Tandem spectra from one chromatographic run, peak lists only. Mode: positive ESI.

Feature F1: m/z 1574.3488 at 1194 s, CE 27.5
strong (>30%): 811.6810 785.6625 515.9213 260.7309 299.6505
medium (5-30%): 117.5064 165.8979 153.9339 193.1880

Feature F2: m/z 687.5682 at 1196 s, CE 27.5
strong (>30%): 319.2253 687.5684
medium (5-30%): 91.9525 275.2345
weak (<5%): 319.1871 344.2435 254.9232 419.0101 306.8232 480.9196 95.9547 203.2380 149.9903

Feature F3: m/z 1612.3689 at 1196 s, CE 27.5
strong (>30%): 849.6963 850.6959 875.7147 876.7200 785.6670 786.6730 823.6794
medium (5-30%): 567.4473 824.6860 543.4416 1529.8805 515.4360 307.5571 501.1027 237.8593 332.5919 196.9383 212.1569 180.3991 123.9187 123.9295

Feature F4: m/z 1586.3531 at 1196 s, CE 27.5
strong (>30%): 850.7025 849.6976 823.6797 824.6871
medium (5-30%): 786.6567 760.6558 759.6523 785.6611 855.9807 595.4717 213.6869 349.0957 428.3585 316.5883 245.6830 169.8078 203.2460 159.7787 145.2071 117.5972 118.1661 117.5628

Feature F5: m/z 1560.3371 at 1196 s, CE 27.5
strong (>30%): 823.6743 824.6882
medium (5-30%): 797.6645 1048.3988 827.5449 149.7711 107.7006

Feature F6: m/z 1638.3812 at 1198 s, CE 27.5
strong (>30%): 849.6923 875.7108 811.6849
medium (5-30%): 946.7208 649.7189 655.9996 399.3731 288.1185 204.3816 212.6387 213.5147 121.5501 119.1272

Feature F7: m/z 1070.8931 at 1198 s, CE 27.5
strong (>30%): 1070.8964
medium (5-30%): 184.0747 118.9893
weak (<5%): 91.9531 118.9818 797.4637 603.8289 676.3224 409.9911 187.0717 103.1333

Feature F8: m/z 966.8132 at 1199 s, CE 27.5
strong (>30%): 91.9507 339.2914 265.2532 155.0454 109.1014
medium (5-30%): 118.9767

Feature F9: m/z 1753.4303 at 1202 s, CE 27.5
strong (>30%): 925.7296 1257.2429 944.6718 1255.2899 823.6755 403.1018 268.4777 352.1042
medium (5-30%): 131.2124

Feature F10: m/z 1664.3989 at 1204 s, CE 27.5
strong (>30%): 875.7192 876.7253 1259.3522 1250.8661 1539.4958 1379.0568
medium (5-30%): 155.1906 130.9501 126.6348

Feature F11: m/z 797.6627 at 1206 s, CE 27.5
strong (>30%): 91.9502 797.6578
medium (5-30%): 109.1016 87.1047 312.1000 450.2199 71.0963 400.0410 55.9276 55.9681

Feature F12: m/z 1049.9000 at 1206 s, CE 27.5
strong (>30%): 184.0740
medium (5-30%): 86.0967 264.2685 91.9528
weak (<5%): 125.0004 991.0260 91.9478

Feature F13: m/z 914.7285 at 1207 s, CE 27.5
strong (>30%): 91.9543 914.7246 91.9478
medium (5-30%): 912.8566 302.0960

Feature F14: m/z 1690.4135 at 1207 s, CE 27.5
strong (>30%): 876.7214 563.7581 466.7629 330.2972 214.6018 224.2719 134.1221

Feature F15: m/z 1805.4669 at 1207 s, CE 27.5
strong (>30%): 925.7401 1351.5751 951.7433 1065.2527 764.8811 581.9576 740.6537 433.1154 465.5734 250.4870 175.4960 129.6745 225.5937 158.5827

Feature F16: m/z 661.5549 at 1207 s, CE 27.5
strong (>30%): 293.2079 91.9492
medium (5-30%): 661.5585 373.7918 173.1828 145.9185 183.1403 172.8378

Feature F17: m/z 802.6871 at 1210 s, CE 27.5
strong (>30%): 802.6899
medium (5-30%): 91.9518 184.0743 57.0703 95.0860 497.4446 71.0860 97.1018 574.4781 83.0856 496.4469 143.0831
weak (<5%): 169.1349 93.9217

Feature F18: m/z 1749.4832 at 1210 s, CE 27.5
strong (>30%): 1472.3293 1340.0820 1487.3306 1407.0681 1223.2478 747.4882 214.6266 239.3796 207.9504 175.1407 179.4741 130.5107

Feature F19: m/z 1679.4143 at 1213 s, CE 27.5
strong (>30%): 901.7283 902.7289 927.7389 875.7192
medium (5-30%): 928.7429 876.7231 575.5076 647.5014 645.4868 1507.0781 900.4291 619.4802 228.1264 311.2086 140.3220

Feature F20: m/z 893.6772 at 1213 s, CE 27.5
strong (>30%): 825.6966
medium (5-30%): 91.9493 543.4413 521.4563 569.4619 603.5409 549.4863 71.9151
weak (<5%): 722.8363

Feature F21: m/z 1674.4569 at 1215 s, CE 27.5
strong (>30%): 549.4895 575.5073 521.4557 339.2904 149.1329 601.5253 1239.3257 597.4939 550.4933 577.5173 1252.5784 203.1807 121.1014 576.5159
medium (5-30%): 1216.4011 271.2422 573.4898 482.6951 201.4465 213.5906 135.1171 199.2852 123.1170

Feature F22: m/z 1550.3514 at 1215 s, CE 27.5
strong (>30%): 799.6810 800.6840 773.6650 774.6685
medium (5-30%): 517.4243 495.4423 543.4387 521.4583 523.4743 599.5022 545.4538 518.4263 496.4456
weak (<5%): 571.4729 600.5081 551.5059 544.4412 577.5172 549.4896 489.3923 467.4114 578.5240 524.4759 522.4628 574.4894 572.4749 573.4874 109.1008

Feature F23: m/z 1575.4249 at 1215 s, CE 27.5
strong (>30%): 522.4619 799.6791 523.4683 496.4454 521.4587 495.4447 550.4951 524.4743 825.6984 578.5236 551.5005 497.4514 579.5258 577.5187
medium (5-30%): 773.6637 183.1748 553.5164 109.1011 552.5068 576.5063 1379.7023 234.5690 498.4546 399.0034 270.9486 196.5664 168.7527 123.1167

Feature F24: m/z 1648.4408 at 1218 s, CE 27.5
strong (>30%): 549.4916 575.5071 523.4710 1387.2290 1146.7045 931.3878 495.4438 577.5218 547.4691 860.6119 214.7278 298.1519
medium (5-30%): 140.5653 135.1165 124.4229 124.6476 125.5327 121.1014

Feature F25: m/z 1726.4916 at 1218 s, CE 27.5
strong (>30%): 549.4913 575.5043 339.2917 601.5234 599.5067 1295.3567 576.5068 121.1014 625.5230 816.3691 547.4717 135.1171 205.1958 474.6369 237.2214 281.4588 201.6387
medium (5-30%): 189.1627 193.7727 172.0449 137.1329 187.7977 149.1331 138.1030 131.0856

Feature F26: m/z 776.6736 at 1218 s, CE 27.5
strong (>30%): 776.6754 91.9544
medium (5-30%): 353.6568 143.9110 57.0704 95.0859 64.0431

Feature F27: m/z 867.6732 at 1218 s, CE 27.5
strong (>30%): 799.6829
medium (5-30%): 91.9487 91.9547 543.4380 517.4235 521.4552 95.0860 757.7968 577.5239 619.6423 388.8004 94.9611 135.1167 162.8671 138.9962

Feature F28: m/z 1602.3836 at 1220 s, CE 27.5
strong (>30%): 851.7133 852.7158 825.6971 826.7007 799.6806 800.6856
medium (5-30%): 773.6662 774.6694 597.4883 569.4551 571.4738 543.4425 575.5061 549.4908 521.4593 517.4275 547.4748 545.4574 570.4592 598.4907 573.4891 544.4472 623.5054
weak (<5%): 495.4442 522.4648 572.4774 523.4765 595.4725

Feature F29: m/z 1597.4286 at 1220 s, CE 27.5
strong (>30%): 549.4896 575.5056 521.4588 495.4424 547.4747 523.4744 550.4926 576.5091 577.5211 522.4633 548.4779
medium (5-30%): 496.4462 551.5084 524.4774 573.4887 601.5198 603.5364 578.5224 123.1172 135.1172 121.1015 467.4095 239.2378 574.4931 265.2532 237.2215 602.5247 552.5101

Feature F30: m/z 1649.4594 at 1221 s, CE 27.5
strong (>30%): 575.5050 549.4901 547.4745 573.4892 521.4592 576.5073 601.5219 550.4920
medium (5-30%): 548.4764 523.4740 602.5237 603.5369 522.4608 574.4926 577.5231 135.1172 121.1017 265.2534 123.1167 604.5414 263.2380 237.2223 524.4813 519.4466 495.4424 339.2906 311.2597 137.1324

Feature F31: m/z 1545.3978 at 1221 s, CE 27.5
strong (>30%): 495.4421 521.4578 523.4745 496.4462 577.5213 551.5037
medium (5-30%): 578.5232 467.4119 522.4606 549.4911 524.4766 183.1751 552.5081 109.1009 550.4940 239.2380 468.4158 123.1169 211.2060 265.2540
weak (<5%): 137.1326 715.4467 994.0257 956.5139 538.4964 439.3800 233.6540 121.1013

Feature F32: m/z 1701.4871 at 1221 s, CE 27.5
strong (>30%): 575.5055 601.5222 573.4888 549.4912 547.4734
medium (5-30%): 599.5098 135.1166 121.1013 339.2896 123.1167 265.2532 311.2593 237.2213 521.4618 627.5400 603.5407 245.2264 576.5159 263.2363 247.2444 673.1457 133.1017 149.1325 367.0417 137.1328
weak (<5%): 291.0712 363.0706 222.6640

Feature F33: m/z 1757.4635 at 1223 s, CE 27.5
strong (>30%): 927.7452 953.7646 928.7504 954.7671 901.7346
medium (5-30%): 852.7231 647.5066 851.7173 825.7001 649.5247 902.7377 597.4871 1547.8629 577.5162 645.4987 693.3389 679.9384 257.2507 264.4345 159.4875 327.1988 157.7454 149.0260 144.4115 142.5395

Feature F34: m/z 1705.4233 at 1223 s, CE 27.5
strong (>30%): 953.7528 927.7463 954.7672 901.7301 902.7311 928.7499
medium (5-30%): 875.7047 575.5045 818.3990 576.5029 684.9832 916.0597 550.4838 520.0895 255.2309 257.8974 171.0750 180.1264 140.3232 121.1901

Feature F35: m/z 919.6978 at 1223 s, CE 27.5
strong (>30%): 851.7131 91.9525
medium (5-30%): 265.2734 597.4914 604.5376 95.0858 264.2689 191.0081 666.4225 182.8249 262.9768 143.8887 164.1791 92.9831

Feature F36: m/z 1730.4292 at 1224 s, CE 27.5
strong (>30%): 927.7409 953.7610 901.7318 575.5076
medium (5-30%): 851.7098 602.5244 574.4921 1369.6678 601.5190 573.4904 671.5080 825.7136 577.5083 377.0162 225.2736 360.8939 284.9345 121.1014 187.4122 191.1946 138.6776 144.7126 146.0164

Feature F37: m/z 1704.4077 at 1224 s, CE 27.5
strong (>30%): 927.7471 953.7616 901.7292 601.5277 575.5107 602.5311 576.5081 549.4919 573.4850 574.4929
medium (5-30%): 548.4771 603.5349 969.5132 646.4036 577.5121 771.2472 850.1023 121.1014 468.0410 542.9442 452.1925 240.8790 231.4525 138.6020

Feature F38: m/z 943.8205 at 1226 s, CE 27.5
strong (>30%): 91.9536 743.6207 477.3948 109.1015 95.0859 578.5165 630.5464 91.9486 361.7566 715.5848 902.7279 731.0925 222.7794 121.1010 69.0703 120.8738

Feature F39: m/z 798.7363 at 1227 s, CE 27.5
strong (>30%): 91.9489 91.9551 109.1023
medium (5-30%): 74.9241 58.9077

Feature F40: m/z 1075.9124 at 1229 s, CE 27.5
strong (>30%): 184.0740
medium (5-30%): 91.9487 91.9547 1055.0237 140.1419 623.6138 86.0970 278.8075

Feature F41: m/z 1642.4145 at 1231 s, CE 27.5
strong (>30%): 877.7285 851.7166
medium (5-30%): 813.6936 1277.9739 595.4738 787.6869 613.8890 316.3487 205.4758 210.9103 287.3024
weak (<5%): 117.6647 122.7049

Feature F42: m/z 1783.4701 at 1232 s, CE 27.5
strong (>30%): 927.7542 928.7498 877.7351 953.7585
medium (5-30%): 671.5155 576.5084 575.5061 647.7474 339.2924 599.4986 273.5662 271.0806 237.4746 340.2988 171.8069 148.9081

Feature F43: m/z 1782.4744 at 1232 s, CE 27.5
strong (>30%): 927.7470 576.5089 575.5077 339.2911
medium (5-30%): 953.7639 577.5200 901.7264 271.2420 877.7363 599.5097 671.5099 903.7488 135.1164 1154.5381 601.5203 602.5243 991.1191 723.8344 431.9633 170.3428 123.1167 205.0778 213.1274 187.2008 133.8959 136.6615

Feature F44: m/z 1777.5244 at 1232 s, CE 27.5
strong (>30%): 577.5197 859.3000 272.4882 453.2516 565.1418 195.4920 179.2228 197.9092 182.8423 226.0596 151.9288 138.6081
medium (5-30%): 130.0691

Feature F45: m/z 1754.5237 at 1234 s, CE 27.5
strong (>30%): 575.5062 549.4876 577.5257 339.2890 601.5244 599.5085 573.4901 576.5104 121.1014 603.5449 135.1170 627.5403
medium (5-30%): 289.2552 311.2605 271.2431 205.1960 313.2758 550.4994 578.5316 265.2549 1740.0948 203.1807 149.1326 285.2428 1686.2325 963.7205 137.1334 177.1641

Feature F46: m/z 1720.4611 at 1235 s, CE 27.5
strong (>30%): 903.7418 904.7429 930.7692 877.7348 839.7122 878.7333 929.7578 865.7354
medium (5-30%): 866.7389 840.7168 524.4767 625.5165 744.9767 339.2924 422.7369 279.7448 140.3636 124.2431

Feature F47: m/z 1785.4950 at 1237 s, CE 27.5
strong (>30%): 903.7437 904.7479 929.7603
medium (5-30%): 930.7626 877.7277 878.7279 647.4990 621.4778 599.5055 597.4903 339.2911 649.5196 575.5076 623.5048
weak (<5%): 625.5233 577.5176 648.5083 576.5068 622.4902 627.5363 571.4721 885.0498 313.2762 603.5344

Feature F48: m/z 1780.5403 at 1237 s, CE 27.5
strong (>30%): 339.2919 577.5206 575.5028 601.5255 549.4911 603.5388 313.2751 625.5209 627.5366 135.1170 599.4998
medium (5-30%): 578.5229 271.2427 576.5037 1531.4375 205.1953 133.1011 269.2288 265.2523 726.7477 311.2581 203.1798 147.1175 359.0760 668.5441 287.2371 189.1631 252.6171

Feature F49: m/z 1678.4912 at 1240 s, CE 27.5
strong (>30%): 549.4897 575.5054 577.5219
medium (5-30%): 603.5400 523.4762 265.2542 550.4971 136.1389
weak (<5%): 121.1013

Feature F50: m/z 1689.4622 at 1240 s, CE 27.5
strong (>30%): 576.5088 575.5057 570.5488 604.5406 571.5533 577.5116 603.5376
medium (5-30%): 605.5450 856.7429 572.5574 523.4763 855.7348 854.7311 524.4774 265.2525 121.1016 135.1166 237.2216 266.2567 877.7390 578.5200 149.1328 857.7416 339.2917 525.4800 123.1169 881.7555 882.7626

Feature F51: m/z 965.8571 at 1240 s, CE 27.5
strong (>30%): 91.9547 135.0035 95.0860 91.9485 880.7402 183.1744 109.1016 81.0704 719.8608 472.4789 103.0569 156.8280

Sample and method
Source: Mus musculus
Acquired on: Thermo Q Exactive Orbitrap
Run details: medium: linoleic acid-enriched diet; treatment: vehicle; material: blood plasma; chromatography: Reversed phase; Thermo Acclaim C30 (150 x 2.1mm,3um); sample source: Plasma; diet: LA
Project: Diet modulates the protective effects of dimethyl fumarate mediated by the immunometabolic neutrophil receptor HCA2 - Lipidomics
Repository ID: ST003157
